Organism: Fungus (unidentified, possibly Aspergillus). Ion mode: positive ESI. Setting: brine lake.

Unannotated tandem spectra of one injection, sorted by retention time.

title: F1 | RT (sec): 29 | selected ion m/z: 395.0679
  peak_mz Rel. Int.
-------------------
 240.1055        37
 250.0799        38
 257.0141       111
 259.0751        52
 269.0228        39
 271.0640        50
 275.0252       999
 276.0268       158
 277.0200        75
 278.0989        43
 280.0812        38
 286.9920        41
 287.0255        58
 293.1089        44
 302.1261        39
 311.1590        80
 333.1418        43
 360.1601        39
 362.1419        38
 365.1374        43
 374.1689        43
 376.1566        43
 378.1300        45
 379.1152        47
 381.1832        44
 392.1765        49
 393.1666        49
 393.2035       112
END

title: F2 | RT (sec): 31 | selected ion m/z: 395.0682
  peak_mz Rel. Int.
-------------------
 257.0164        83
 259.0122        41
 259.1146        43
 262.0885        51
 271.0677        43
 273.0446        43
 275.0258       999
 276.0266       137
 277.0200       159
 277.1581        41
 287.0257        80
 291.0946        48
 299.0255        48
 311.1239       105
 311.1610       121
 329.1627        51
 351.1670        44
 352.1812        44
 359.1439        96
 360.1221        44
 374.9726        45
 375.1735        80
 376.1566        43
 378.1387        49
 392.1483        41
 392.1766        48
 393.1658        80
 393.2071        48
END

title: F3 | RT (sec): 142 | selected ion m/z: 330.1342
  peak_mz Rel. Int.
-------------------
 248.1305       266
 250.1075       685
 251.1118       274
 264.1232       459
 267.1361       266
 274.1071       999
 283.1073       274
 289.0834       306
 292.1215       661
 293.1229       476
 304.1207       282
END

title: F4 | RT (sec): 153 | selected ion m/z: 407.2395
  peak_mz Rel. Int.
-------------------
 245.1867        63
 258.1345       107
 262.0172        30
 269.1478        48
 269.1893        40
 272.0934        40
 274.1064        31
 277.1926       109
 287.1111        34
 287.1971       999
 288.2006       141
 289.2028        45
 301.1018        44
 303.1702        29
 309.0905        33
 309.1828        29
 315.1606        45
 323.0954        49
 323.1970       701
 324.1997        82
 325.2105        89
 334.1026        30
 335.2025        33
 353.2075        81
 371.2195       130
 404.1619        35
 405.1535        34
 405.1807        71
END

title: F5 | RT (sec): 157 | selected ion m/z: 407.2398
  peak_mz Rel. Int.
-------------------
 226.8999        20
 243.7589        25
 245.1891        38
 257.1291        18
 258.1365        19
 262.1118        25
 269.1852        33
 277.1913        74
 287.1974       999
 288.1994       120
 289.2054        22
 297.2179        19
 305.1109        17
 314.1056        17
 317.2003        17
 323.1970       743
 324.2002       108
 325.2091        52
 333.2127        20
 336.1005        18
 345.0585        17
 347.0830        18
 347.1223        26
 353.2062        78
 371.2165        95
 388.1449        20
 389.2282        35
 405.1809        20
END

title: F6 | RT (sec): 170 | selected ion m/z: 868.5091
  peak_mz Rel. Int.
-------------------
 863.4637        16
 864.4703        10
 865.3303         5
 866.4920        74
 868.5087       999
END

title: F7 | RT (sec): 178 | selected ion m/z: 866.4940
  peak_mz Rel. Int.
-------------------
 862.4614        22
 863.4642        14
 864.4717         6
 866.4936       999
END

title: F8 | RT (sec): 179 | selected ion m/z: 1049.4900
  peak_mz Rel. Int.
-------------------
 263.1332        11
 281.2217         8
 399.3239        13
 413.3057        11
 431.3159        13
 454.1830        10
 457.1446         9
 463.2040        10
 590.6768        11
 603.0638        11
 777.2452         8
 832.7924        11
 853.4937        12
 854.5059         9
 885.4861        20
 886.4900        12
 887.4760         9
 888.4684         9
 934.1848        10
1017.3478         9
1024.8735        15
1045.3453        11
1046.4062        11
1046.5544        23
1046.8943        10
1047.4414        12
1047.5480        26
1049.4885       999
END

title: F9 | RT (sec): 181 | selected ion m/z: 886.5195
  peak_mz Rel. Int.
-------------------
 563.2220        12
 866.4880        11
 870.5236        12
 882.4861        75
 883.4894        50
 884.5038       999
 886.5164       414
END

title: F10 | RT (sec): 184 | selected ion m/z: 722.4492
  peak_mz Rel. Int.
-------------------
 263.1388         9
 336.0807         7
 336.1204        29
 353.1033         8
 363.2027         9
 374.1411        10
 374.2049         8
 406.1101         7
 413.2666         8
 449.9993         9
 539.2267         7
 593.7164         7
 599.0811         9
 664.2284        10
 701.1760         7
 704.2182         8
 707.1995        10
 712.6104         7
 718.2542         7
 718.2971         8
 719.2953        14
 720.4353        62
 722.4492       999
END

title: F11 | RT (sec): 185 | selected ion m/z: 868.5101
  peak_mz Rel. Int.
-------------------
 866.4921        33
 868.5098       999
END

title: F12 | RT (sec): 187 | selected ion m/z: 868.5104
  peak_mz Rel. Int.
-------------------
 866.4926       125
 868.5089       999
END

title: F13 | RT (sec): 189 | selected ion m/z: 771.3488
  peak_mz Rel. Int.
-------------------
 286.1570        15
 287.1404        55
 314.1501       200
 315.1527        36
 316.1662       111
 317.1696        22
 342.1441        55
 355.1484        15
 359.1717       209
 360.1559       999
 361.1587       151
 362.1628        34
 367.1759        17
 395.1718       309
 396.1747        99
 405.1552        40
 412.1982       127
 413.2059        26
 422.1814        25
 433.1507        15
 450.1763        26
 550.2310        82
 551.2321        20
 567.2576        58
 568.2599        36
 636.2093        14
 769.3528        22
 771.3466       254
END

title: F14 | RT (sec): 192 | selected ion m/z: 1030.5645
  peak_mz Rel. Int.
-------------------
 397.3083         7
 415.3224         7
 416.3264         6
 487.2501        10
 501.0964         5
 869.4906        22
 870.4937         7
 950.9395         5
1026.5338         7
1028.5420         9
1030.5629       999
END

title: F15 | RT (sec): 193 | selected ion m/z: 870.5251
  peak_mz Rel. Int.
-------------------
 336.1208         8
 866.4929       219
 867.4957       139
 868.5092       711
 870.5244       999
END

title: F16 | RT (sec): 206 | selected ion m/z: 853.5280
  peak_mz Rel. Int.
-------------------
 852.5139       999
 853.5174       463
END

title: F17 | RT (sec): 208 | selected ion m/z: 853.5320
  peak_mz Rel. Int.
-------------------
 852.5137       999
 853.5172       465
END

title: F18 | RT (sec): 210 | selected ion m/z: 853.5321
  peak_mz Rel. Int.
-------------------
 852.5148       999
 853.5182       487
END

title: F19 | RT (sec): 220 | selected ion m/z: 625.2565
  peak_mz Rel. Int.
-------------------
 297.1130        40
 299.2587        16
 323.0926        69
 324.0965        15
 325.1056        10
 364.1184        61
 365.1223        17
 460.1763       320
 461.1800        67
 462.1830        11
 486.1561        17
 488.1717       384
 489.1749       121
 490.1778        21
 540.0058        23
 622.0311       999
 623.0341       114
END

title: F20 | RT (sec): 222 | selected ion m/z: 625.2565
  peak_mz Rel. Int.
-------------------
 297.1124        18
 323.0917        30
 364.1184        41
 460.1764       169
 461.1795        41
 486.1560        23
 488.1719       296
 489.1751        87
 490.1771        15
 540.0072        16
 622.0314       999
 623.0334       116
END

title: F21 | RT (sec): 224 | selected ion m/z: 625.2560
  peak_mz Rel. Int.
-------------------
 297.1132        12
 299.2581        22
 323.0926        24
 325.1085        16
 351.0869        13
 364.1188        31
 365.1205        16
 368.1126        11
 460.1760        85
 461.1787        25
 462.1912        31
 463.1948        16
 486.1553        11
 488.1717       498
 489.1745       162
 490.1774        22
 540.0065        20
 622.0311       999
 623.0344       104
END

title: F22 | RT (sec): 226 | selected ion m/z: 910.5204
  peak_mz Rel. Int.
-------------------
 910.5203       999
END

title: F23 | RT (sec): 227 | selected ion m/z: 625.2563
  peak_mz Rel. Int.
-------------------
 272.1292        16
 299.2581        18
 323.0917        18
 325.1079        13
 351.0869        12
 364.1188        29
 460.1772        40
 461.1784        12
 462.1915        50
 463.1954        22
 488.1717       210
 489.1755        64
 490.1779        10
 540.0067        20
 622.0316       999
 623.0339       127
END

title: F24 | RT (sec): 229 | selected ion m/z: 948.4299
  peak_mz Rel. Int.
-------------------
 257.1288        69
 276.1353        65
 285.1241       133
 302.1505       195
 328.1664        53
 356.1615        83
 373.1878       505
 374.1901       106
 389.1832        62
 489.2137        93
 514.2468       110
 516.2614       222
 517.2657        55
 526.2307        40
 532.2562        56
 542.2407        92
 560.2518       999
 561.2542       306
 562.2583        91
 577.2776       238
 578.2809        77
 673.3005        94
 674.3029        38
 740.3418        51
 744.3367        90
 902.4230        44
 920.4341        70
 948.4290       494
END

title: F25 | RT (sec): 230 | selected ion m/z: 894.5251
  peak_mz Rel. Int.
-------------------
 308.2545         8
 381.3159        10
 409.2720        10
 411.1131         6
 427.2798         6
 475.1500         7
 514.1839         8
 708.2289         9
 730.2408         7
 757.2468         7
 801.5758         6
 843.3030         6
 878.9804         7
 891.3349        43
 891.4957         6
 892.3360        17
 894.5244       999
END

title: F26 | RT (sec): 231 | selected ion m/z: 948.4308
  peak_mz Rel. Int.
-------------------
 257.1302        47
 276.1354        52
 285.1244       129
 302.1513       153
 356.1622        66
 373.1878       484
 374.1898       108
 389.1826        81
 489.2137        85
 514.2450        93
 516.2618       154
 517.2674        51
 532.2520        45
 542.2418        81
 543.2448        54
 559.2653        43
 560.2521       999
 561.2549       254
 562.2552        58
 577.2783       198
 578.2808        51
 673.2983        69
 744.3379        68
 902.4189        64
 920.4343        71
 921.4361        45
 930.4157        49
 948.4296       409
END

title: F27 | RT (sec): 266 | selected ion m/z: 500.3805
  peak_mz Rel. Int.
-------------------
 261.0181       261
 272.1035       210
 281.2015       216
 291.2184       999
 292.2201       401
 309.2284       350
 320.9106       267
 365.1094       216
 402.1638       216
 443.1168       426
 483.3518       528
 484.3582       267
 498.1592       210
END

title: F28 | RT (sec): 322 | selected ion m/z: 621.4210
  peak_mz Rel. Int.
-------------------
 299.2592         8
 621.4208       999
END

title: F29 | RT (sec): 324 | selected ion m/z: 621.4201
  peak_mz Rel. Int.
-------------------
 299.2585        13
 540.0067         8
 621.4205       999
END

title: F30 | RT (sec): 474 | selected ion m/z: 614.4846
  peak_mz Rel. Int.
-------------------
 250.1820       161
 257.2482       417
 258.2475       188
 265.1650       303
 272.0799       165
 283.2634       148
 301.2733       754
 302.2774       182
 339.1526       124
 343.1330       518
 343.2217       390
 351.2957       148
 371.2271       148
 399.1820       242
 415.1517       124
 415.2535       511
 416.2563       158
 429.2712       192
 438.2519       148
 490.4649       198
 539.4151       155
 579.4487       141
 597.4557       286
 598.4590       293
 611.3046       135
 612.5496       141
 612.5936       185
 614.4854       999
END
